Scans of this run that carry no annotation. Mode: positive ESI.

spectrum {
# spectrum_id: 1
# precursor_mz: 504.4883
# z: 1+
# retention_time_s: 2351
(233.009,34) / (334.367,109) / (351.173,62) / (361.235,42) / (363.317,41) /
(404.748,52) / (417.371,76) / (419.015,74) / (427.282,35) / (428.516,40) /
(442.420,47) / (444.469,95) / (445.380,80) / (446.273,64) / (448.503,37) /
(456.420,51) / (468.386,104) / (476.062,36) / (486.470,302) / (487.413,1000) /
(488.543,51)
}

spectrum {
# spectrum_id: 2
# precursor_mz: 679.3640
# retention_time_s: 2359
(184.189,306) / (211.030,92) / (219.111,97) / (283.136,57) / (287.361,57) /
(301.242,139) / (387.462,82) / (423.992,105) / (449.697,143) / (464.544,76) /
(475.431,108) / (477.570,81) / (490.207,151) / (505.768,73) / (511.754,120) /
(523.578,104) / (567.426,99) / (577.630,136) / (580.585,121) / (585.500,67) /
(595.119,199) / (597.669,97) / (605.499,66) / (620.236,96) / (621.612,187) /
(623.518,137) / (626.678,60) / (635.084,143) / (636.312,67) / (643.385,57) /
(647.179,93) / (649.455,467) / (657.095,118) / (660.594,62) / (661.654,1000) /
(662.676,571)
}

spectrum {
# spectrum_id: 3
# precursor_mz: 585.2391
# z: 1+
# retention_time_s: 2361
(211.185,268) / (339.973,181) / (472.508,20) / (473.431,25) / (566.714,67) /
(568.078,1000) / (568.790,24)
}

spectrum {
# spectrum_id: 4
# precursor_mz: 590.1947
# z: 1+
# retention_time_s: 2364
(164.065,38) / (203.041,40) / (233.182,55) / (247.147,70) / (274.071,54) /
(283.266,40) / (309.342,51) / (317.395,41) / (321.013,63) / (322.341,130) /
(333.174,41) / (334.332,139) / (395.311,83) / (421.496,64) / (428.454,59) /
(470.513,52) / (473.695,54) / (489.254,57) / (490.377,49) / (501.798,80) /
(512.651,53) / (524.249,62) / (527.416,72) / (529.638,108) / (530.611,183) /
(531.623,158) / (532.415,39) / (536.557,39) / (537.476,41) / (544.606,95) /
(546.337,56) / (560.552,38) / (571.532,496) / (572.473,876) / (573.421,1000) /
(581.499,49)
}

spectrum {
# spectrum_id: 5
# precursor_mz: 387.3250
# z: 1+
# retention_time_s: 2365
(149.048,21) / (172.090,22) / (173.107,86) / (201.082,1000) / (202.181,63) /
(203.075,24) / (219.091,103) / (236.113,20) / (243.108,30) / (247.139,21) /
(269.192,20) / (299.187,22) / (313.240,23) / (327.271,44) / (332.259,21) /
(369.372,161)
}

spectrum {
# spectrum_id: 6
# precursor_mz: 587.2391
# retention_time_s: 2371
(197.058,23) / (211.211,167) / (212.270,58) / (213.253,74) / (287.196,20) /
(312.263,26) / (339.998,22) / (341.161,106) / (342.132,122) / (350.857,33) /
(441.541,37) / (443.369,27) / (444.442,25) / (447.457,30) / (474.429,35) /
(487.152,21) / (489.259,27) / (492.369,26) / (502.213,69) / (527.435,27) /
(542.593,36) / (543.266,28) / (545.437,22) / (551.710,25) / (569.378,727) /
(570.264,1000)
}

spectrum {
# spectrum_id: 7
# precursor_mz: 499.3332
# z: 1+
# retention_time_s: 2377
(387.208,144) / (443.270,1000) / (499.333,137)
}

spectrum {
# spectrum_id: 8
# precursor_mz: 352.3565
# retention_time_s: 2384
(97.085,51) / (100.097,52) / (109.043,145) / (114.006,53) / (118.982,50) /
(123.047,91) / (124.054,45) / (133.049,80) / (138.979,76) / (140.168,49) /
(149.135,105) / (153.068,54) / (163.210,74) / (166.179,140) / (181.123,82) /
(198.204,130) / (199.198,142) / (204.189,102) / (207.199,43) / (209.084,140) /
(212.255,69) / (215.957,49) / (254.245,60) / (265.220,189) / (283.261,44) /
(290.246,78) / (292.127,122) / (293.149,93) / (294.300,362) / (295.213,159) /
(299.277,83) / (306.350,109) / (317.378,939) / (334.368,1000) / (336.694,81) /
(337.990,73)
}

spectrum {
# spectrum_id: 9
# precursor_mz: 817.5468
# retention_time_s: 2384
(120.966,200) / (184.073,140) / (256.050,39) / (313.273,449) / (339.290,52) /
(385.272,308) / (407.254,503) / (433.232,586) / (459.245,126) / (479.217,227) /
(487.223,77) / (505.231,1000) / (566.229,43) / (614.205,36) / (690.523,43) /
(699.876,47)
}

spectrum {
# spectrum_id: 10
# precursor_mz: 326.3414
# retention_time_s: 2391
(83.098,78) / (85.120,42) / (89.044,54) / (99.076,70) / (111.090,37) /
(113.066,34) / (136.109,29) / (140.156,28) / (142.016,38) / (153.022,34) /
(155.039,49) / (157.044,34) / (169.187,44) / (174.958,130) / (178.140,75) /
(182.065,47) / (184.128,38) / (190.021,51) / (202.039,74) / (210.106,45) /
(214.251,34) / (238.300,31) / (239.134,32) / (242.231,40) / (250.956,595) /
(254.004,40) / (266.319,154) / (267.164,106) / (268.146,153) / (269.268,61) /
(270.119,43) / (281.042,93) / (285.004,147) / (299.233,29) / (308.328,1000) /
(309.238,328)
}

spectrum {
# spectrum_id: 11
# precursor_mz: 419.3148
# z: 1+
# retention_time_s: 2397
(71.038,58) / (85.032,182) / (127.021,612) / (141.032,32) / (148.911,195) /
(261.080,47) / (275.048,1000) / (289.127,64) / (293.130,360) / (401.337,33)
}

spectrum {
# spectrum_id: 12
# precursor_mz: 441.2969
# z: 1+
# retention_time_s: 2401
(118.128,31) / (129.108,32) / (164.991,28) / (171.146,29) / (223.042,24) /
(259.253,29) / (265.076,34) / (268.259,60) / (269.118,196) / (283.227,53) /
(301.304,78) / (309.189,147) / (315.103,1000) / (321.177,27) / (339.211,31) /
(343.323,26) / (347.260,23) / (351.251,46) / (357.114,45) / (363.284,61) /
(365.356,24) / (369.259,61) / (379.284,25) / (381.260,176) / (382.139,74) /
(383.237,79) / (394.357,41) / (395.286,48) / (397.167,23) / (400.288,111) /
(403.241,37) / (405.403,71) / (409.443,53) / (422.717,110) / (423.348,423) /
(424.307,219)
}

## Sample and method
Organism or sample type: Homo sapiens
MS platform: LTQ Orbitrap Velos
Run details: treatment: MERS-CoV delta16 mutant infection; material: Calu-3 2B4 cells; time: 18 hours; method: lipidomics, positive mode
Data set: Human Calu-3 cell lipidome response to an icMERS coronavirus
